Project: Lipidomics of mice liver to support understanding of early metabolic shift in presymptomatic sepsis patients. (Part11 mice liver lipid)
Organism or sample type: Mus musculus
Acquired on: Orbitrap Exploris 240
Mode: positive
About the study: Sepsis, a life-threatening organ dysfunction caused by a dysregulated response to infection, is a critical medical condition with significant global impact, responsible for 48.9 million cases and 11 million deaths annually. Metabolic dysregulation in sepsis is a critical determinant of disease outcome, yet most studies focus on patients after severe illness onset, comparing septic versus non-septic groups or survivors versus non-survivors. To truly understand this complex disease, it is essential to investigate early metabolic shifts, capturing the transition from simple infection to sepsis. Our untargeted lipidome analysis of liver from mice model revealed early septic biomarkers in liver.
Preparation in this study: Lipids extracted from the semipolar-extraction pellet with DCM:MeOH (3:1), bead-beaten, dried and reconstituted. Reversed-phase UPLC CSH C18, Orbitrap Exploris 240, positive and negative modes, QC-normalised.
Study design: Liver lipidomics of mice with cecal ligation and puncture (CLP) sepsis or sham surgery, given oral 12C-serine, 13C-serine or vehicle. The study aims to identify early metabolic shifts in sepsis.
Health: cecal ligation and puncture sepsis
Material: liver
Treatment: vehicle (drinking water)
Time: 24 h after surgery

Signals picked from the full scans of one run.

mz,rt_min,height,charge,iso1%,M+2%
243.183,0.55,9.9e6,2,30,-
485.358,0.55,6.4e6,1,27,5
384.772,0.55,5.1e6,2,49,-
202.180,0.56,1.9e7,1,13,-
316.212,0.58,3.3e7,1,17,-
300.217,0.58,3.4e6,-,-,-
230.175,0.58,3.3e6,-,-,-
221.111,0.60,1.5e8,1,12,5
279.116,0.60,2.1e7,1,17,-
599.390,0.60,1.1e7,1,35,-
300.199,0.60,5.4e6,-,-,-
513.353,0.61,3.3e6,-,-,-
430.368,0.61,3.2e6,-,-,-
240.080,0.61,2.0e6,-,-,-
238.099,0.62,9.1e8,1,14,32
207.057,0.62,4.5e7,1,11,28
202.078,0.62,2.4e7,1,7,-
220.089,0.62,2.1e7,1,15,-
441.787,0.62,4.1e6,2,77,-
203.086,0.62,3.6e6,-,-,-
446.399,0.63,2.9e6,-,-,-
224.084,0.64,2.1e7,1,13,29
430.244,0.64,1.1e7,1,27,-
444.384,0.64,4.3e6,-,-,-
344.207,0.67,3.0e6,-,-,-
713.422,0.68,4.1e6,1,44,9
205.079,0.70,4.1e7,1,11,4
471.073,0.70,7.0e6,1,23,50
267.001,0.70,4.9e6,-,-,-
268.999,0.70,2.4e6,-,-,-
393.286,0.72,6.3e6,1,25,-
449.348,0.73,9.9e6,1,28,-
376.259,0.73,4.4e6,-,-,-
415.211,0.74,3.0e8,1,27,4
460.269,0.74,1.0e8,1,27,6
432.238,0.74,9.8e7,1,27,5
474.285,0.74,2.7e7,1,29,5
453.167,0.74,1.3e7,1,25,5
202.078,0.74,1.2e7,1,10,-
281.138,0.74,7.1e6,1,19,-
437.193,0.74,6.0e6,1,24,-
846.442,0.74,5.4e6,1,67,-
295.117,0.74,4.6e6,1,13,-
299.121,0.74,3.3e6,1,15,-
652.304,0.74,2.2e6,1,55,44
203.086,0.74,2.2e6,-,-,-
488.301,0.75,1.6e8,1,30,6
458.254,0.75,8.5e6,1,25,-
397.201,0.75,4.2e6,-,-,-
736.354,0.75,3.3e6,1,41,-
502.316,0.75,2.9e6,1,48,-
250.119,0.76,5.8e6,1,11,-
446.254,0.76,2.4e6,1,20,-
245.111,0.86,2.2e6,1,13,-
223.064,0.88,2.2e6,-,-,-
568.340,0.99,8.5e7,1,34,7
430.404,1.02,2.3e6,1,32,-
544.340,1.03,2.7e7,1,31,6
526.293,1.03,1.4e7,1,33,6
520.340,1.06,7.4e7,1,28,6
297.082,1.06,1.6e7,-,-,-
223.064,1.06,1.0e7,-,-,-
389.112,1.06,9.6e6,1,30,21
434.170,1.06,7.1e6,1,33,19
299.062,1.06,5.8e6,-,-,-
371.101,1.06,5.5e6,1,27,19
411.094,1.06,3.4e6,1,33,18
298.082,1.06,3.3e6,-,-,-
427.068,1.06,3.1e6,1,28,25
299.078,1.06,2.1e6,1,16,-
502.293,1.07,5.4e6,1,24,5
448.342,1.07,2.3e6,1,27,-
424.342,1.11,4.3e6,1,28,4
400.415,1.15,6.9e6,1,28,4
546.356,1.16,2.5e6,1,32,6
356.389,1.21,5.8e7,1,25,3
282.279,1.22,2.3e6,1,20,-
496.340,1.34,1.8e8,1,27,5
518.322,1.34,5.5e6,1,26,-
634.291,1.34,3.0e6,1,32,8
426.358,1.38,2.8e6,1,26,-
529.399,1.39,9.8e6,1,26,6
522.355,1.40,1.8e7,1,30,5
299.062,1.40,1.0e7,-,-,-
454.293,1.40,1.0e7,1,24,3
298.082,1.40,5.9e6,-,-,-
522.204,1.40,3.5e6,1,47,26
463.131,1.42,6.8e7,1,41,26
371.101,1.42,3.2e7,1,31,18
508.188,1.42,3.0e7,1,41,25
297.082,1.42,2.7e7,-,-,-
445.120,1.42,2.4e7,1,40,24
223.064,1.42,2.2e7,-,-,-
480.157,1.42,1.5e7,1,42,25
485.113,1.42,7.4e6,1,41,30
501.086,1.42,7.1e6,1,39,33
202.078,1.42,4.2e6,1,10,-
299.078,1.42,3.7e6,1,18,-
355.070,1.42,3.4e6,1,31,18
281.051,1.42,3.1e6,1,24,14
224.063,1.42,2.4e6,1,12,-
225.043,1.42,2.4e6,-,-,-
225.061,1.42,2.3e6,-,-,-
531.274,1.42,2.0e6,1,38,11
300.061,1.42,2.0e6,-,-,-
604.363,1.43,3.4e6,1,39,12
480.309,1.48,3.6e6,1,26,4
259.206,1.63,2.2e6,1,21,2
524.371,1.90,8.7e7,1,29,5
286.229,1.96,2.7e6,-,-,-
255.211,1.96,2.0e6,1,22,-
269.226,1.97,2.6e6,1,27,-
554.176,1.99,2.0e8,1,51,34
371.101,1.99,1.5e8,1,30,18
582.207,1.99,6.8e7,1,49,32
537.149,1.99,4.7e7,1,43,33
482.324,1.99,1.8e7,1,23,5
519.139,1.99,1.6e7,1,50,27
355.070,1.99,1.0e7,1,29,23
202.078,1.99,8.5e6,1,11,-
223.064,1.99,6.2e6,-,-,-
596.223,1.99,5.9e6,1,47,44
575.105,1.99,5.1e6,1,53,41
559.131,1.99,3.9e6,1,59,29
568.191,1.99,2.9e6,1,50,26
445.120,1.99,2.5e6,1,34,20
297.082,1.99,2.2e6,1,21,20
284.331,2.03,3.4e6,1,23,-
686.574,2.16,1.1e7,1,41,10
353.266,2.16,6.6e6,1,21,3
745.513,2.16,5.3e6,1,45,12
415.237,2.16,3.6e6,1,21,3
685.577,2.16,2.8e6,-,-,-
707.503,2.16,2.4e6,1,44,13
691.529,2.17,9.3e6,1,41,10
690.532,2.17,2.2e6,-,-,-
714.605,2.19,3.0e6,1,45,12
371.101,2.22,6.6e6,1,31,17
440.410,2.23,4.8e7,1,31,4
656.226,2.91,4.3e7,1,59,46
223.064,2.91,2.4e7,-,-,-
202.078,2.91,1.4e7,-,-,-
445.120,2.91,1.0e7,1,39,25
355.070,2.91,4.4e6,1,27,24
203.086,2.91,2.6e6,-,-,-
642.210,2.91,2.0e6,1,56,48
628.195,2.92,4.2e8,1,60,40
371.101,2.92,3.5e7,1,28,18
611.168,2.92,1.9e7,1,50,42
593.158,2.92,9.8e6,1,56,38
649.124,2.92,7.4e6,1,48,49
670.242,2.92,5.1e6,1,68,39
633.150,2.92,4.2e6,1,56,38
389.112,2.92,2.8e6,1,38,-
225.061,2.92,2.8e6,-,-,-
224.062,2.92,2.3e6,-,-,-
381.298,3.14,1.5e7,1,25,3
742.637,3.14,1.1e7,1,45,11
801.576,3.14,5.2e6,1,49,14
443.268,3.14,3.1e6,1,25,5
741.640,3.14,2.6e6,-,-,-
739.606,3.14,2.2e6,1,42,-
747.592,3.15,6.3e6,1,44,12
445.120,3.21,1.2e7,1,40,24
522.204,3.21,1.1e7,1,45,27
554.176,3.25,2.6e6,1,49,37
468.441,3.26,2.6e7,1,31,5
371.316,3.31,9.5e6,1,25,4
393.298,3.31,4.7e6,1,25,3
416.374,3.31,3.0e6,1,25,4
444.405,3.31,2.2e6,1,27,4
371.101,3.41,2.8e6,1,31,17
478.178,3.41,2.4e6,1,46,26
723.588,3.44,2.2e6,1,51,14
362.298,3.44,2.1e6,2,50,-
538.145,3.56,1.5e7,1,49,33
521.118,3.56,1.2e7,1,47,31
532.391,3.67,4.0e6,1,35,6
540.426,3.71,6.4e6,1,40,-
730.245,3.72,4.6e7,1,69,51
223.064,3.72,3.5e6,-,-,-
315.093,3.72,3.2e6,1,21,-
716.229,3.72,2.0e6,1,55,47
702.213,3.74,6.8e8,1,66,50
202.078,3.74,1.7e7,1,8,-
445.120,3.74,1.0e7,1,39,24
758.276,3.74,1.0e7,1,61,56
667.176,3.74,8.5e6,-,-,-
723.143,3.74,8.4e6,1,46,40
744.261,3.74,7.7e6,1,74,46
371.101,3.74,7.1e6,1,19,14
685.187,3.74,7.0e6,1,56,58
668.177,3.74,6.9e6,1,51,31
884.543,3.74,4.4e6,1,62,21
203.086,3.74,2.8e6,-,-,-
703.151,3.74,2.3e6,-,-,-
297.082,3.74,2.1e6,-,-,-
593.157,3.75,5.2e6,-,-,-
707.169,3.75,3.2e6,1,73,72
594.158,3.76,3.7e6,1,52,27
628.194,3.76,2.7e6,1,61,43
596.223,4.13,3.0e7,1,54,36
519.139,4.13,3.9e6,1,52,33
762.180,4.34,5.5e6,1,70,59
552.197,4.44,6.4e6,1,53,33
801.552,4.49,3.5e6,1,54,14
822.482,4.49,3.4e6,1,53,19
829.584,4.49,2.1e6,1,58,17
612.163,4.54,2.4e7,1,57,41
552.197,4.71,4.4e6,1,47,34
828.553,4.72,2.9e6,1,52,-
776.232,4.74,4.7e8,1,74,60
741.195,4.74,5.6e6,1,68,71
818.280,4.74,5.4e6,1,72,56
798.162,4.74,4.5e6,1,74,44
781.187,4.74,2.1e6,1,76,65
804.264,4.75,3.1e7,1,78,62
202.078,4.75,1.4e7,1,10,-
832.295,4.75,9.8e6,1,75,62
797.162,4.75,5.5e6,-,-,-
203.086,4.75,2.6e6,-,-,-
371.101,4.76,2.0e6,1,26,22
670.468,4.77,4.2e6,1,43,-
726.530,4.78,3.7e6,1,51,-
762.180,4.90,1.0e7,1,73,58
568.457,5.00,3.0e6,1,37,10
878.569,5.01,2.1e6,1,62,19
804.554,5.06,7.3e6,1,51,16
778.538,5.15,3.5e6,1,50,-
780.553,5.24,2.1e7,1,48,14
762.180,5.28,7.0e6,1,71,57
790.211,5.28,4.2e6,1,72,56
808.512,5.32,4.3e6,1,51,15
804.553,5.33,1.3e7,1,51,14
854.569,5.35,1.0e7,1,54,16
698.274,5.40,2.0e6,1,56,47
670.242,5.41,3.4e7,1,61,45
876.560,5.50,4.5e6,1,50,15
830.569,5.65,1.2e8,1,53,16
852.553,5.66,5.5e6,1,56,-
784.513,5.68,2.9e6,1,52,13
902.575,5.68,2.7e6,1,60,19
762.507,5.69,3.7e6,1,47,15
780.554,5.70,1.1e7,1,50,14
686.182,5.72,1.6e7,1,64,52
730.538,5.72,1.2e7,1,43,12
804.554,5.75,9.5e6,1,52,-
626.216,5.85,8.8e6,1,58,42
792.554,5.90,6.9e6,1,49,13
788.522,6.04,1.3e7,1,48,13
856.585,6.04,2.3e6,1,59,16
844.525,6.04,2.1e6,1,41,35
806.569,6.05,1.3e8,1,51,15
780.553,6.05,1.1e8,1,49,13
828.551,6.05,6.8e6,1,47,-
802.535,6.05,5.2e6,1,56,-
756.554,6.06,8.8e7,1,46,12
778.536,6.06,4.1e6,1,54,-
818.569,6.07,3.7e6,1,51,18
738.507,6.11,2.1e6,1,43,-
202.078,6.12,7.0e6,1,15,-
850.251,6.13,3.0e8,1,81,70
906.313,6.13,7.5e6,1,82,83
871.180,6.13,2.7e6,1,67,70
878.282,6.14,2.5e7,1,77,66
892.299,6.14,4.9e6,1,83,63
816.214,6.15,2.0e6,-,-,-
832.584,6.16,3.8e6,1,58,13
762.507,6.17,3.2e6,1,38,-
626.216,6.24,2.5e6,1,54,34
730.245,6.27,4.6e6,1,66,48
702.214,6.28,8.2e6,1,65,51
685.187,6.28,2.2e6,1,67,45
782.569,6.29,2.9e8,1,49,14
804.551,6.29,1.3e7,1,51,-
820.525,6.30,3.3e6,1,46,23
750.507,6.30,2.0e6,1,46,-
768.554,6.31,4.8e6,1,48,14
698.499,6.31,3.0e6,1,47,11
754.562,6.32,2.2e6,1,60,-
730.245,6.52,1.7e7,1,69,52
744.261,6.52,5.3e6,1,66,48
723.143,6.52,4.3e6,1,66,54
702.213,6.53,3.2e7,1,64,50
707.169,6.53,5.5e6,1,68,52
595.137,6.53,5.1e6,-,-,-
596.137,6.53,3.4e6,-,-,-
597.135,6.53,2.2e6,1,43,15
667.176,6.54,2.7e6,1,67,48
764.522,6.56,1.3e7,1,45,18
738.507,6.56,8.5e6,1,45,-
759.590,6.56,2.3e6,1,61,13
756.554,6.59,1.0e8,1,47,13
744.554,6.60,6.9e7,1,45,11
369.352,6.60,4.8e6,1,31,-
776.522,6.60,4.0e6,1,47,-
794.569,6.61,7.2e6,1,55,16
790.537,6.61,4.3e6,1,48,16
780.553,6.61,2.4e6,1,46,-
778.535,6.61,2.4e6,1,49,-
752.522,6.62,3.1e6,1,49,17
371.264,6.64,2.5e6,2,46,-
703.575,6.66,1.3e8,1,44,12
725.556,6.67,4.8e6,1,43,-
828.551,6.68,4.7e7,1,55,16
706.585,6.70,2.7e6,-,-,-
1231.332,6.71,2.8e6,1,104,-
1221.343,6.72,5.6e6,-,-,-
826.545,6.72,4.5e6,-,-,-
818.561,6.72,3.3e6,-,-,-
714.507,6.72,3.0e6,-,-,-
422.762,6.73,3.2e6,2,72,-
807.493,6.74,1.2e7,1,25,-
1220.339,6.74,5.1e6,2,129,-
202.078,6.75,3.4e7,1,12,-
203.086,6.75,6.9e6,-,-,-
1221.842,6.75,4.1e6,-,-,-
817.558,6.75,3.9e6,2,127,-
227.447,6.75,2.1e6,-,-,-
227.452,6.75,2.1e6,-,-,-
201.639,6.75,2.0e6,-,-,-
806.569,6.76,3.4e9,1,52,15
825.543,6.76,6.7e6,2,86,-
201.646,6.76,5.2e6,-,-,-
928.592,6.76,2.9e6,-,-,-
740.522,6.77,2.2e7,1,48,12
1228.323,6.77,3.6e6,2,152,-
1231.834,6.77,3.2e6,-,-,-
845.528,6.79,5.7e6,1,40,-
890.523,6.80,3.9e6,1,50,-
770.570,6.83,1.2e7,1,51,-
844.525,6.83,1.0e7,-,-,-
706.539,6.84,4.7e6,1,43,-
1254.832,6.84,2.6e6,2,81,-
829.054,6.85,2.8e6,-,-,-
738.647,6.95,6.0e6,1,47,10
854.567,6.97,2.1e7,1,54,17
870.541,6.97,6.5e6,1,57,23
832.585,6.98,4.6e8,1,54,16
836.544,6.99,2.1e7,1,52,17
744.260,7.14,2.8e7,1,69,54
792.553,7.18,4.1e6,1,60,-
732.554,7.19,3.8e7,1,45,12
536.165,7.19,2.4e6,-,-,-
909.546,7.20,2.7e6,1,50,-
860.607,7.22,3.1e6,-,-,-
904.591,7.23,8.3e7,1,51,18
887.563,7.23,2.0e7,1,47,14
627.535,7.23,1.4e7,1,50,10
930.608,7.24,3.6e6,-,-,-
202.078,7.25,2.7e7,-,-,-
858.600,7.25,1.8e7,1,48,-
792.519,7.25,2.7e6,-,-,-
782.569,7.26,2.3e9,1,49,14
802.474,7.27,2.1e6,-,-,-
764.522,7.28,7.1e8,1,47,13
623.502,7.28,3.4e6,1,48,-
838.616,7.28,2.7e6,-,-,-
932.622,7.28,2.2e6,-,-,-
203.086,7.30,5.0e6,-,-,-
203.081,7.30,3.2e6,-,-,-
837.611,7.30,2.9e6,-,-,-
787.508,7.31,3.6e6,-,-,-
793.021,7.31,2.8e6,-,-,-
786.504,7.34,7.1e6,-,-,-
820.525,7.35,7.0e6,1,43,17
804.551,7.36,2.4e7,1,47,-
830.567,7.44,1.4e7,1,51,-
846.540,7.44,3.7e6,1,48,-
852.231,7.46,4.4e6,1,85,75
705.591,7.47,8.3e6,1,38,9
760.201,7.47,6.7e6,1,65,58
808.585,7.48,3.6e8,1,50,14
820.584,7.48,1.3e7,1,57,22
790.537,7.50,1.4e8,1,51,13
812.545,7.50,2.4e7,1,45,14
700.574,7.50,3.2e6,-,-,-
880.591,7.50,2.6e6,-,-,-
766.561,7.50,2.5e6,1,69,-
203.086,7.53,6.7e6,-,-,-
777.540,7.53,6.7e6,-,-,-
202.078,7.55,3.5e7,1,11,-
778.547,7.56,6.1e6,-,-,-
758.569,7.57,4.4e9,1,46,13
1156.828,7.57,6.8e6,1,36,-
1148.338,7.57,5.8e6,-,-,-
1157.323,7.57,4.6e6,-,-,-
1149.841,7.57,3.7e6,-,-,-
398.762,7.58,2.6e6,2,80,-
227.449,7.58,2.1e6,-,-,-
1148.843,7.60,7.2e6,2,70,-
760.666,7.60,3.0e6,-,-,-
769.557,7.62,5.1e6,2,101,-
797.530,7.62,4.8e6,1,36,-
1156.323,7.62,4.7e6,-,-,-
780.551,7.63,4.2e7,1,43,-
1159.336,7.63,3.8e6,2,79,-
777.233,7.63,3.7e6,1,79,-
842.521,7.63,3.5e6,-,-,-
778.047,7.64,5.5e6,-,-,-
